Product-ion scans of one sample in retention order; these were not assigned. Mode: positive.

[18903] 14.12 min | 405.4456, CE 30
78.9449 100
110.1234 99
172.8525 92
159.0891 91

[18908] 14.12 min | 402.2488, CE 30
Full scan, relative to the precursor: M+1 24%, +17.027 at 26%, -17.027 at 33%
88.1120 100
228.3073 67
51.4817 61
65.7237 54
294.4413 49
194.4705 48
106.1650 47
131.9145 45
83.7769 45

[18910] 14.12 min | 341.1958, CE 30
121.6861 100
200.1519 99
73.4339 94
63.7115 91
102.7816 85

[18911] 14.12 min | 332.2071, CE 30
88.1121 100
72.0210 58
146.9813 54
63.9651 52
88.9634 48

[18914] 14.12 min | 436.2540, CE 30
149.0237 100
220.4051 26
183.4857 25
426.3790 23
75.6642 22
167.6690 21
105.4087 21

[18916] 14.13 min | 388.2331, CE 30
88.1122 100
349.9382 33
69.0559 31
135.9028 30
149.0717 27
254.0508 27

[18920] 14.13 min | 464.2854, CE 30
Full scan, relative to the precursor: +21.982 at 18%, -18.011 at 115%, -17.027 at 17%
65.2724 100
401.0211 88
119.3501 85
66.1847 80
89.7760 74
451.8344 71

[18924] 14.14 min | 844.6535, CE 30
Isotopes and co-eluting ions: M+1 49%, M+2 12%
184.0734 100
786.6002 9

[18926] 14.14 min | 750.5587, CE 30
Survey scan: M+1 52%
88.1120 100

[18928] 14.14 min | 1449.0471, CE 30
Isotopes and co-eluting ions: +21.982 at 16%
184.0733 100
185.0768 9
786.5926 8
787.6119 5
380.3229 4
427.4352 4
1005.3177 3

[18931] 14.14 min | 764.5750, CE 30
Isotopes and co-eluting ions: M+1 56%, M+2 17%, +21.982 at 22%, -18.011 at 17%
102.1276 100

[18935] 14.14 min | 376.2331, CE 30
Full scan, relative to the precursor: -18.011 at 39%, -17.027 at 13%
99.0439 100
88.1121 86
192.0844 78
115.0752 75
115.8522 67
220.9793 63

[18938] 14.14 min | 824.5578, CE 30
184.0733 100

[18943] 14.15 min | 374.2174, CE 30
99.0000 100
111.3630 97

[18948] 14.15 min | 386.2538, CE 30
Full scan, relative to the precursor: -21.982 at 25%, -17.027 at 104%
88.1121 100
311.7176 43
80.4617 42

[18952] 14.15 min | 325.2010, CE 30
123.0807 100
169.0854 80
248.1499 75
291.0799 71

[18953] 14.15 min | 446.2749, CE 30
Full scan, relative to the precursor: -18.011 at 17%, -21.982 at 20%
88.1120 100
168.1035 73
61.8245 68
334.5493 66
95.1816 64
166.9702 61
63.5584 58

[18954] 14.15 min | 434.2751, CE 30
59.9198 100
88.1120 94
143.9073 78
61.9925 76
151.1958 75

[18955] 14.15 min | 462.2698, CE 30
73.9916 100
326.8627 98
177.8752 90
159.0538 89
265.7288 83

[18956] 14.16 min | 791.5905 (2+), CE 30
184.0735 100
186.0780 26
185.0766 23
187.0824 11
1406.1971 10
226.7691 8

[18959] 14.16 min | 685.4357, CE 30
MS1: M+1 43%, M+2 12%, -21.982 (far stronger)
685.4354 100
76.1598 6

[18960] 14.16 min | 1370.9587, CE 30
607.3912 100
551.3286 92
663.4539 83
495.2658 73
608.3948 68
664.4576 65
552.3324 48
496.2698 28
439.2028 7
708.5116 3

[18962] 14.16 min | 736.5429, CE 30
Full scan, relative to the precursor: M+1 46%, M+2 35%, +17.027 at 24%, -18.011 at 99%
607.3964 100
495.2695 87
551.3301 52
159.1020 42

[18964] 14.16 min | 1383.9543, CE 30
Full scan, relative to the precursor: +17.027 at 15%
551.3314 100
495.2682 86
663.4517 84
607.3848 82
846.4775 74
406.6911 61
292.0371 60
166.0905 54

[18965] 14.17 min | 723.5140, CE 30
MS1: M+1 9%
552.3339 100
496.2680 75
495.2678 68
608.3932 64
664.4582 37
551.3333 28
607.3893 18
709.6682 13
185.7775 13
84.9846 13

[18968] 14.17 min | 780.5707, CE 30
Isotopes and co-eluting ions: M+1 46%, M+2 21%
118.1225 100
184.0734 4

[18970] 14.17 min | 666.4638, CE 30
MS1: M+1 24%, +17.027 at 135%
497.2723 100
498.2755 65
553.3347 52
554.3382 49
496.2692 49
441.2099 28
610.4002 26
440.2070 20
609.3987 17
552.3315 15

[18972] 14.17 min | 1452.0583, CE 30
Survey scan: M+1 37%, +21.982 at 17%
184.0731 100
185.0771 17
200.5547 7

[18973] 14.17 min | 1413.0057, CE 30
239.6132 100
208.5400 100

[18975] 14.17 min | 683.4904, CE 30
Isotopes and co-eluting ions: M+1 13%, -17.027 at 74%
553.3350 100
497.2723 100
554.3395 93
610.4012 82
498.2789 76
609.3984 62
666.4647 45
496.2696 32
552.3325 30
441.2126 14

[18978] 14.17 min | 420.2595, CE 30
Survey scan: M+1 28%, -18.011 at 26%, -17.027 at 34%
194.2845 100
110.4666 99
132.4779 94
212.4794 91
120.5531 88
110.5505 83
90.4798 80
90.4887 79

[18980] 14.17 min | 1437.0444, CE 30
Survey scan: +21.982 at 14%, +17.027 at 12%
184.0734 100
426.2112 11
251.0389 10

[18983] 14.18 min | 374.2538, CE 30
62.1438 100
158.2171 98
162.0517 78
139.0251 77
63.2326 74
61.4207 71

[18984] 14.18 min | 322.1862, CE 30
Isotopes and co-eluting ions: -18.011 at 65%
76.7688 100
86.6446 91

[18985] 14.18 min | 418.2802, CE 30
314.9272 100
120.0993 99
73.4858 94
76.3306 92
64.3004 86

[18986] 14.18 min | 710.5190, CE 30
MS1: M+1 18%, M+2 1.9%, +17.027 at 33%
497.2725 100
553.3359 98
554.3379 92
610.4012 87
609.3976 62
498.2755 54
496.2685 49
666.4617 42
552.3318 30
665.4612 17

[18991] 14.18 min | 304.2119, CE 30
113.2853 100
70.8274 99
100.0943 95
77.4149 94
86.2446 93

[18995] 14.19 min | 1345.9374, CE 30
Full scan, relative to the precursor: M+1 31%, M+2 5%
608.3945 100
552.3320 96
496.2693 76
664.4572 71
609.3977 68
665.4606 58
495.2658 58
551.3282 56
553.3350 56
607.3909 48

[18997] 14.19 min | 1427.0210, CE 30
257.7940 100
942.4678 98
1096.7168 94
369.2163 87
569.0074 82

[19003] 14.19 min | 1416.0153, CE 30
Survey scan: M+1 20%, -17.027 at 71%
611.5359 100
612.5413 82
234.3265 17
309.5036 16
162.1810 14

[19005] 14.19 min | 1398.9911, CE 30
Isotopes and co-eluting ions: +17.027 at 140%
792.4795 100
1197.6650 93
324.6657 88
568.4066 88
532.1992 85

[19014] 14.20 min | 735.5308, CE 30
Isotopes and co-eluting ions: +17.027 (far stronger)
551.3318 100
184.0732 82
606.5599 67
643.2861 55

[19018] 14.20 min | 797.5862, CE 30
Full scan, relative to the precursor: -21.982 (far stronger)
184.0731 100
738.5309 49
614.5424 48
132.1384 33
146.9822 28
140.8810 9
101.9554 8

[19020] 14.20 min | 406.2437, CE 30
228.3114 100
84.2540 99
71.5265 95
82.6948 92
77.5537 88
215.9065 81
137.6222 81

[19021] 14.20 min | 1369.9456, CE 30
607.3911 100
551.3279 92
663.4539 84
495.2653 63
608.3894 9
552.3328 8
439.2048 8
664.4554 6
565.5198 6
496.2713 4

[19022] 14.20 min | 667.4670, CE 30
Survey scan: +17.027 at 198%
498.2753 100
497.2722 65
554.3381 52
499.2780 49
555.3410 45
441.2110 25
442.2125 24
611.4038 23
553.3348 21
496.2690 19

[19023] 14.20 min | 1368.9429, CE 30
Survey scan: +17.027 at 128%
607.3919 100
551.3281 94
495.2655 76
663.4537 73
565.5209 28
664.4608 9
496.2744 8
608.3928 7
439.2056 7
552.3331 6

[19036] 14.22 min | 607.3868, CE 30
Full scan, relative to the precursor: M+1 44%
495.2653 100
439.2029 39
551.3281 28
383.1405 10
496.2690 4
607.3907 4

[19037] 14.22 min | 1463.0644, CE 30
184.0730 100
161.2117 9

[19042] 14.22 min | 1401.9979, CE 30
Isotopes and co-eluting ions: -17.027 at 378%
785.5930 100
509.1163 93
354.2328 91
233.2336 84

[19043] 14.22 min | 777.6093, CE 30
184.0732 100
185.0766 17
186.0775 6
86.0962 3

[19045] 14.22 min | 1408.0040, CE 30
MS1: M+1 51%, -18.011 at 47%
603.5345 100
604.5399 64
437.3220 9
380.7643 8

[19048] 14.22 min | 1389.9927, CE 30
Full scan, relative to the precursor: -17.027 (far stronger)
335.2577 100
336.2651 32
392.2912 21
1356.0106 12
714.8759 11
1370.2045 11
1331.2913 11

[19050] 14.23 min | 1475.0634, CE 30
184.0734 100
1268.9258 32
484.8918 27

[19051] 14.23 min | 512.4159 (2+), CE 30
133.0860 100
327.2000 73
900.8448 43
603.6011 37

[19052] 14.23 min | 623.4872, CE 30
320.0095 100
136.0521 100
367.1546 98
125.8451 97

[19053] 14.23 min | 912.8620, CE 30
129.5342 100
156.7547 97
190.6941 95
110.9534 90
150.8375 73

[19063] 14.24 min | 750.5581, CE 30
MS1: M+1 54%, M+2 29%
88.1121 100

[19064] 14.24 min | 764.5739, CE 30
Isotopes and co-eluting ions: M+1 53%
102.1277 100

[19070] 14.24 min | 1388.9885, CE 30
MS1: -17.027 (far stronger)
335.2584 100
392.2943 23
1085.6858 15
1339.9446 14
711.3997 11
189.2142 10

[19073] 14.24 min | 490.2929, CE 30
72.0444 100
61.0067 25
175.5472 25
82.7645 24
112.1459 22
56.5828 19
151.6504 19

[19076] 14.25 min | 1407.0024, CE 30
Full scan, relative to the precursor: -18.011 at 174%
603.5362 100
604.5464 13
1011.8582 7
845.5156 7
542.7404 7

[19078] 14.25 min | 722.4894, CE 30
551.3283 100
495.2662 89
607.3907 75
663.4542 37
439.2007 13
496.2672 6
552.3315 5
608.3865 4
184.0728 3

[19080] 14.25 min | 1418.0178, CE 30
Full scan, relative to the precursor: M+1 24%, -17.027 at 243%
613.5488 100
612.5446 90
611.5410 24
254.7941 22
504.4460 21

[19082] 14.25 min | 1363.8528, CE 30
701.4094 100
286.8042 8
595.7695 7
190.7774 7

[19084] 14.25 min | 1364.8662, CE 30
701.4117 100
702.4141 97
265.2964 15
196.1708 12

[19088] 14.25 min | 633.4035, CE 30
81.4455 100
384.1115 94
507.6693 88
598.5233 81
67.5132 77
76.4228 77
103.3566 75

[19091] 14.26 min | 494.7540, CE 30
439.2032 100
383.1407 65
327.0782 26
57.0698 6
383.0786 4
55.0295 4

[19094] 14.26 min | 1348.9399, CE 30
685.4357 100
686.4390 87
687.4407 4

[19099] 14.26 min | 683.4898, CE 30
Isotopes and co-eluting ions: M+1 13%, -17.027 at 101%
554.3380 100
497.2719 93
553.3340 83
610.4019 77
498.2739 69
609.4000 43
666.4636 43
496.2697 37
552.3313 18
441.2083 18

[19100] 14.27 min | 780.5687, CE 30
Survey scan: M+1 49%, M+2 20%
118.1224 100

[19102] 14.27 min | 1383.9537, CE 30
578.5217 100
607.3912 66
814.5390 49
263.1274 46
579.5303 46
887.3094 45

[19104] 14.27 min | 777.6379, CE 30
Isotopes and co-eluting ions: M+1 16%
184.0734 100
185.0767 22
186.0777 8
86.0963 4

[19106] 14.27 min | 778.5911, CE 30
184.0733 100
185.0767 27
186.0779 16
116.1432 14
86.0961 4

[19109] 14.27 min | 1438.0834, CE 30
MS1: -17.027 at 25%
184.0732 100
1100.2640 8
517.4435 7
194.0257 7
460.0852 6

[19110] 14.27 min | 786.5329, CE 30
184.0733 100

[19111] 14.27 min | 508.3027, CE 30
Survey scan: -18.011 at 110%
339.2902 100
72.0445 89
116.0350 59
117.1300 56

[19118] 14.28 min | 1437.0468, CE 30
184.0731 100
577.5221 27
722.2216 16
725.0145 15
534.2059 15
592.8310 14

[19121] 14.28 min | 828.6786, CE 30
184.0739 100
166.0974 57
202.1064 42
121.8679 40
315.1374 39
375.9832 39
348.7733 36
579.1119 35
385.3634 33

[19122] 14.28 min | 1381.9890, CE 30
577.5192 100
578.5200 77
709.5369 8
149.1334 7

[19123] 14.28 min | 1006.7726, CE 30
389.9442 100
646.2272 96
506.5602 96
565.9034 93
478.2708 92
198.9173 88
548.8667 86

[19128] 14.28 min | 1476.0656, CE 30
184.0737 100
1175.5297 25
503.2559 25
201.2148 25
356.1903 23
169.8403 23
380.9675 22
484.8144 21
257.8396 21
342.8446 20

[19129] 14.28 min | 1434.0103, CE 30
629.5502 100
630.5526 55
628.5452 34
387.4164 28
184.9386 28
765.5811 24

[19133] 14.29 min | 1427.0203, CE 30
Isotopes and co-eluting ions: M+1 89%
195.6992 100
220.5854 89
199.3191 79

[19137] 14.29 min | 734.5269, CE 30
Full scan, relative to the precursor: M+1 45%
565.5213 100
338.7159 30
271.3227 29
99.0640 29

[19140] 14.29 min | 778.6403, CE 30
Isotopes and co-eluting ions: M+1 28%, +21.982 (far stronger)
184.0732 100
185.0766 32
186.0778 20
116.1432 14
86.0962 4

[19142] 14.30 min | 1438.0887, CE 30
184.0745 100
185.0761 26
771.9019 22
529.1135 21
448.0090 21
623.3248 20
161.9663 19
765.7095 18

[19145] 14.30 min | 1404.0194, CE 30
570.5467 100
216.1231 40
340.3208 29

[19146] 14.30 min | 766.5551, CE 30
102.1276 100
103.1309 25
104.1068 5

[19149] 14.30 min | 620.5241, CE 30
325.2729 100
299.2559 72
76.0479 65
571.2067 60
184.0724 59
129.9828 56
604.7585 55
143.0674 54
67.0713 49

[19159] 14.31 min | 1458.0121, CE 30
268.2154 100
210.9078 93
193.5884 92
166.7766 92
211.1351 88

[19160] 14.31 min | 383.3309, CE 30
383.3300 100
157.9423 32
275.2941 30
101.8960 26
352.1132 26
319.7697 26

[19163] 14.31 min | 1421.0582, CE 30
250.2541 100
1204.4020 86
424.4964 71

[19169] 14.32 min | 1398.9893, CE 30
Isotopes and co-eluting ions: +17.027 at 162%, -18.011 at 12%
943.9554 100
553.7562 87
1024.7338 86
384.7020 82
309.2286 77

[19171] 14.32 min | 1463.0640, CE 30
184.0730 100
603.5366 18
604.5390 16
577.5176 14
285.2009 10
770.7371 9
496.8345 9

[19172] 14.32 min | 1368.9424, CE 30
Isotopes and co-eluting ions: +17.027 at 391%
551.3293 100
607.3913 91
495.2608 43
848.7704 42
345.6986 41

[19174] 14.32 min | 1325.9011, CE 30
495.2652 100
551.3284 95
607.3910 75
685.4362 73
663.5750 31
439.2036 21
663.4515 19
552.3327 8
496.2731 6
686.4402 5

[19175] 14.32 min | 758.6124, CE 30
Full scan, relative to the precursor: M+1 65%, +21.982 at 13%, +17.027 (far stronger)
184.0732 100
250.2526 16
560.5417 5
238.2526 4

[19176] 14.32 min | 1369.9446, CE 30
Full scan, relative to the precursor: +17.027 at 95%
607.3918 100
551.3284 89
663.4540 87
495.2654 65
439.1993 7
1219.1023 6
445.5056 6

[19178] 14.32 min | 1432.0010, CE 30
163.9992 100
1003.5602 100
207.7657 92
189.8683 90
359.7948 90
428.9247 83

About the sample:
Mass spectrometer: Thermo Orbitrap ID-X Tribrid
Sample: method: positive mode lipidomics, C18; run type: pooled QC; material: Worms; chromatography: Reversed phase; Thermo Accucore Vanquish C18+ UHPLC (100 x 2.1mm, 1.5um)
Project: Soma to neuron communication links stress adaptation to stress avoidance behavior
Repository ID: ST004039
